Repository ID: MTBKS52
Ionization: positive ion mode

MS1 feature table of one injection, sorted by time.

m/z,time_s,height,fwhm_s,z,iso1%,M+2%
273.171,1038,4.7e1,15,-,-,-
624.639,1038,2.6e1,6,-,-,-
630.588,1038,2.4e1,9,-,-,-
652.674,1038,2.4e1,4,-,-,-
510.500,1038,2.0e1,16,-,-,-
619.609,1038,1.9e1,5,-,-,-
601.545,1038,1.4e1,3,-,-,-
492.461,1038,1.1e1,4,-,-,-
124.094,1038,1.0e1,4,-,-,-
596.612,1038,4.1e1,12,-,-,-
620.618,1038,3.6e1,6,-,-,-
487.363,1038,3.0e1,3,-,-,-
678.670,1038,2.1e1,7,-,-,-
406.340,1038,1.6e1,8,-,-,-
628.568,1038,1.6e1,6,-,-,-
677.687,1038,1.1e1,6,-,-,-
190.901,1038,7.1e0,3,-,-,-
592.579,1039,4.4e1,9,-,-,-
531.389,1039,2.5e1,7,-,-,-
496.482,1039,1.7e1,5,-,-,-
419.320,1039,1.7e1,3,-,-,-
561.499,1039,1.6e1,5,-,-,-
732.734,1039,1.1e1,5,-,-,-
484.486,1039,1.0e1,4,-,-,-
598.497,1039,9.1e0,5,-,-,-
538.527,1039,3.0e1,9,-,-,-
616.574,1039,2.6e1,8,-,-,-
664.674,1039,2.5e1,3,-,-,-
520.496,1039,1.3e1,4,-,-,-
124.085,1039,1.2e1,5,-,-,-
236.975,1039,8.5e0,4,-,-,-
103.137,1039,7.1e0,6,-,-,-
650.647,1040,3.3e1,6,-,-,-
538.539,1040,3.2e1,6,-,-,-
591.557,1040,1.9e1,5,-,-,-
564.551,1040,4.0e1,14,-,-,-
594.596,1040,3.8e1,8,-,-,-
608.600,1040,3.5e1,4,-,-,-
632.615,1040,3.3e1,3,-,-,-
658.636,1040,2.8e1,8,-,-,-
560.510,1040,2.4e1,3,-,-,-
555.568,1040,1.5e1,4,-,-,-
145.979,1040,9.8e0,5,-,-,-
550.521,1041,2.4e1,5,-,-,-
549.508,1041,1.5e1,4,-,-,-
157.083,1041,1.4e1,3,-,-,-
622.636,1041,4.1e1,4,-,-,-
676.677,1041,2.8e1,5,-,-,-
512.523,1041,1.9e1,7,-,-,-
692.701,1041,1.6e1,6,-,-,-
706.727,1041,1.3e1,4,-,-,-
604.577,1042,3.3e1,13,-,-,-
553.552,1042,2.2e1,3,-,-,-
526.441,1042,2.5e1,3,-,-,-
621.627,1042,2.4e1,3,-,-,-
651.676,1042,1.9e1,6,-,-,-
621.438,1042,1.3e1,3,-,-,-
672.636,1043,2.7e1,6,-,-,-
596.619,1043,2.6e1,4,-,-,-
259.153,1043,1.9e1,7,-,-,-
353.371,1043,2.0e1,2,-,-,-
600.540,1043,1.9e1,11,-,-,-
355.294,1044,2.5e1,5,-,-,-
690.691,1044,2.3e1,5,-,-,-
102.091,1044,1.6e1,9,-,-,-
566.566,1044,3.7e1,15,-,-,-
136.021,1044,8.1e0,4,-,-,-
563.531,1045,1.5e1,5,-,-,-
555.464,1045,1.3e1,5,-,-,-
111.022,1045,1.1e1,8,-,-,-
552.553,1045,3.6e1,8,-,-,-
568.576,1045,3.2e1,8,-,-,-
624.633,1045,2.8e1,3,-,-,-
595.607,1045,2.2e1,4,-,-,-
158.968,1045,2.0e1,10,-,-,-
526.541,1045,1.8e1,6,-,-,-
496.483,1045,1.7e1,3,-,-,-
639.669,1045,1.5e1,10,-,-,-
393.305,1045,9.4e0,4,-,-,-
606.595,1046,3.6e1,8,-,-,-
578.564,1046,3.4e1,5,-,-,-
646.616,1046,2.8e1,4,-,-,-
443.345,1046,2.6e1,7,-,-,-
644.605,1046,2.0e1,4,-,-,-
651.656,1046,1.6e1,6,-,-,-
406.329,1046,1.5e1,6,-,-,-
331.206,1046,1.3e1,3,-,-,-
112.086,1046,1.2e1,3,-,-,-
129.991,1046,2.1e1,9,-,-,-
600.556,1046,2.0e1,9,-,-,-
608.611,1047,3.7e1,8,-,-,-
226.955,1047,3.0e1,7,-,-,-
536.518,1047,2.9e1,13,-,-,-
520.495,1047,2.1e1,3,-,-,-
591.583,1047,1.6e1,7,-,-,-
182.193,1047,3.6e1,8,-,-,-
632.622,1047,3.3e1,5,-,-,-
674.641,1047,2.1e1,4,-,-,-
605.571,1047,1.4e1,5,-,-,-
604.587,1048,3.6e1,6,-,-,-
